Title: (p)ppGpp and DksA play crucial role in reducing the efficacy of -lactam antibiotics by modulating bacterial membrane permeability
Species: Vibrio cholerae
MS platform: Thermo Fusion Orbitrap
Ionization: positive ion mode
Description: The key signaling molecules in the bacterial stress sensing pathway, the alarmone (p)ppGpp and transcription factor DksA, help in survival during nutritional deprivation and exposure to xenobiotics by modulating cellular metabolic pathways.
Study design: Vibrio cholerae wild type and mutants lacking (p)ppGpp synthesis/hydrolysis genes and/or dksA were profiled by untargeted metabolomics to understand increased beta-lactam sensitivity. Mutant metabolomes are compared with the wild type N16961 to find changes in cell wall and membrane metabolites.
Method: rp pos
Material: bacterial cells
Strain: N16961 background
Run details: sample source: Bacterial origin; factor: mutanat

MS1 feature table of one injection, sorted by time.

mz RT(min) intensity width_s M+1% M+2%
520.139 5.27 4.9e3 39 - -
237.185 5.27 4.5e3 48 - -
387.096 5.27 3.9e3 16 - -
300.192 5.30 2.3e4 9 - -
265.196 5.30 1.9e4 11 - -
360.213 5.30 1.8e4 7 - -
375.187 5.30 1.4e4 11 - -
113.060 5.30 1.4e4 503 - -
339.239 5.30 1.3e4 9 - -
810.133 5.30 1.0e4 11 - -
237.221 5.30 1.0e4 325 - -
253.216 5.30 8.9e3 96 - -
155.070 5.30 6.6e3 39 - -
469.099 5.30 5.8e3 114 - -
203.164 5.30 4.6e3 96 - -
169.047 5.33 1.7e4 7 - -
444.246 5.33 9.3e3 7 - -
153.052 5.33 6.8e3 34 - -
129.055 5.33 5.5e3 25 - -
253.253 5.33 4.5e3 67 - -
357.067 5.33 4.5e3 14 - -
128.115 5.33 4.2e3 25 - -
125.133 5.33 3.9e3 21 - -
163.018 5.33 3.4e3 16 - -
370.136 5.36 2.0e4 9 - -
340.684 5.36 1.2e4 5 - -
361.208 5.36 5.8e3 14 - -
76.039 5.36 5.8e3 82 - -
397.046 5.36 3.4e3 14 - -
457.679 5.39 3.0e4 9 47 -
162.991 5.39 2.8e4 117 - -
332.218 5.39 2.4e4 11 - -
165.091 5.39 2.0e4 41 - -
785.331 5.39 1.7e4 12 - -
377.208 5.39 1.4e4 12 - -
167.107 5.39 1.4e4 145 - -
229.216 5.39 5.9e3 32 - -
218.183 5.39 3.4e3 25 - -
358.197 5.42 2.8e4 7 - -
403.255 5.42 9.2e3 9 - -
348.159 5.42 8.9e3 34 - -
181.084 5.42 5.4e3 34 - -
159.138 5.42 5.0e3 25 - -
226.159 5.42 4.5e3 76 - -
519.139 5.45 1.3e4 117 - -
241.180 5.45 5.6e3 25 - -
151.975 5.45 5.3e3 39 - -
558.325 5.48 2.0e4 5 - -
217.180 5.48 2.0e4 480 - -
585.375 5.48 1.8e4 7 - -
181.029 5.48 1.5e4 184 - -
114.055 5.48 8.4e3 147 - -
345.043 5.48 6.8e3 21 - -
165.127 5.48 5.8e3 11 - -
460.241 5.48 5.7e3 11 - -
113.019 5.48 5.3e3 34 - -
146.081 5.48 4.5e3 34 - -
139.139 5.48 4.3e3 18 - -
203.107 5.48 4.1e3 11 - -
136.076 5.48 3.8e3 19 - -
389.203 5.51 1.1e4 11 - -
302.145 5.51 4.0e3 46 - -
239.076 5.51 3.8e3 11 - -
261.131 5.53 3.3e4 9 - -
461.224 5.53 3.1e4 5 - -
239.149 5.53 2.7e4 9 - -
750.210 5.53 2.6e4 7 - -
294.145 5.53 1.7e4 11 - -
375.608 5.53 7.2e3 7 - -
359.211 5.53 5.4e3 66 - -
255.196 5.53 4.4e3 20 - -
239.089 5.53 3.5e3 11 - -
348.177 5.56 2.0e4 7 - -
330.202 5.56 1.7e4 12 - -
318.166 5.56 1.6e4 7 - -
474.292 5.59 1.2e4 11 - -
128.071 5.59 6.0e3 174 - -
357.214 5.59 5.7e3 18 - -
173.081 5.59 4.4e3 23 - -
110.105 5.59 4.2e3 34 - -
112.076 5.59 4.1e3 14 - -
567.278 5.62 2.3e4 7 - -
243.232 5.62 4.0e3 14 - -
350.509 5.65 3.3e4 7 - -
231.043 5.65 2.1e4 9 - -
196.004 5.65 1.9e4 12 - -
525.761 5.65 1.8e4 5 - -
332.182 5.65 1.8e4 11 - -
376.172 5.65 1.6e4 9 - -
277.265 5.65 9.2e3 110 - -
243.183 5.65 8.0e3 9 - -
517.277 5.65 6.5e3 7 - -
253.025 5.65 5.4e3 9 - -
131.070 5.65 4.3e3 14 - -
158.081 5.65 4.1e3 11 - -
86.097 5.65 3.5e3 20 - -
198.985 5.68 2.1e4 188 - -
185.081 5.68 9.2e3 16 - -
384.772 5.68 8.1e3 34 - -
428.382 5.68 4.6e3 34 - -
390.187 5.71 2.0e4 7 - -
171.063 5.71 1.7e4 18 - -
256.850 5.71 7.2e3 13 - -
149.081 5.71 5.8e3 21 - -
195.138 5.71 5.7e3 172 - -
137.059 5.71 3.8e3 13 - -
165.164 5.71 3.4e3 16 - -
135.023 5.74 7.7e3 128 - -
165.127 5.74 5.3e3 28 - -
165.139 5.74 5.2e3 85 - -
117.102 5.74 4.7e3 71 - -
390.111 5.74 4.6e3 16 - -
229.180 5.74 3.6e3 28 - -
792.081 5.77 2.6e4 9 - -
529.266 5.77 1.4e4 13 - -
407.535 5.77 8.2e3 7 - -
343.198 5.77 8.0e3 16 - -
814.063 5.77 7.8e3 7 - -
298.082 5.77 7.2e3 73 - -
159.138 5.77 5.4e3 28 - -
197.116 5.77 5.0e3 34 - -
153.034 5.80 1.9e4 199 - -
185.081 5.80 1.4e4 9 - -
502.299 5.80 9.6e3 7 - -
288.225 5.80 7.5e3 310 - -
241.205 5.80 5.9e3 78 - -
265.253 5.80 3.8e3 11 - -
474.256 5.83 2.7e4 9 25 -
483.732 5.83 2.5e4 5 - -
102.091 5.83 2.3e4 291 - -
302.207 5.83 2.0e4 7 - -
460.240 5.83 1.3e4 7 - -
180.136 5.83 9.7e3 7 - -
417.235 5.83 8.6e3 11 - -
588.299 5.83 6.8e3 9 - -
149.133 5.83 6.0e3 154 - -
72.081 5.83 5.9e3 16 - -
238.079 5.83 4.7e3 117 - -
115.039 5.83 4.4e3 21 - -
173.029 5.86 6.6e3 115 - -
118.069 5.86 6.5e3 137 - -
332.280 5.86 5.3e3 11 - -
205.122 5.86 5.0e3 35 - -
187.071 5.86 3.8e3 25 - -
320.288 5.86 3.6e3 20 - -
473.272 5.89 3.3e4 7 - -
130.159 5.89 1.9e4 11 - -
458.735 5.89 1.8e4 7 - -
567.313 5.89 1.1e4 11 - -
286.176 5.89 9.7e3 9 - -
358.197 5.89 5.1e3 7 - -
150.006 5.89 4.8e3 14 - -
224.067 5.89 3.3e3 32 - -
250.201 5.89 2.9e3 20 - -
205.086 5.92 1.1e4 310 - -
566.814 5.92 9.0e3 7 - -
161.981 5.92 7.2e3 238 - -
126.055 5.92 5.2e3 32 - -
280.097 5.92 5.1e3 18 - -
161.096 5.92 4.4e3 46 - -
116.107 5.92 4.0e3 18 - -
415.255 5.92 4.0e3 11 - -
185.006 5.92 3.3e3 27 - -
340.125 5.95 3.1e4 5 - -
180.102 5.95 1.3e4 7 - -
129.054 5.95 5.3e3 41 - -
158.126 5.95 4.7e3 12 - -
292.220 5.95 4.7e3 27 - -
311.256 5.95 4.0e3 9 - -
235.246 5.95 4.0e3 23 - -
153.007 5.95 3.5e3 18 - -
122.089 5.95 3.4e3 32 - -
185.081 5.98 2.8e4 11 - -
149.997 5.98 6.9e3 192 - -
431.250 5.98 5.9e3 14 - -
421.322 5.98 5.6e3 133 - -
211.206 5.98 5.3e3 52 - -
105.040 5.98 4.4e3 25 - -
81.053 5.98 4.2e3 35 - -
131.070 5.98 3.7e3 20 - -
344.182 6.01 1.2e4 7 - -
330.203 6.01 1.1e4 7 - -
110.105 6.01 3.8e3 11 - -
207.063 6.04 2.8e4 18 - -
447.245 6.04 9.5e3 7 - -
112.076 6.04 4.4e3 9 - -
149.961 6.04 4.1e3 39 - -
81.017 6.04 3.7e3 27 - -
185.081 6.07 3.3e4 7 - -
463.240 6.07 2.4e4 7 - -
429.271 6.07 1.1e4 7 - -
382.161 6.07 7.6e3 11 - -
119.070 6.07 3.8e3 18 - -
166.086 6.07 3.4e3 20 - -
368.179 6.10 3.4e4 7 - -
305.157 6.10 3.4e4 7 - -
283.175 6.10 3.2e4 7 - -
261.145 6.10 2.3e4 11 - -
300.200 6.10 2.3e4 12 - -
165.091 6.10 1.7e4 32 - -
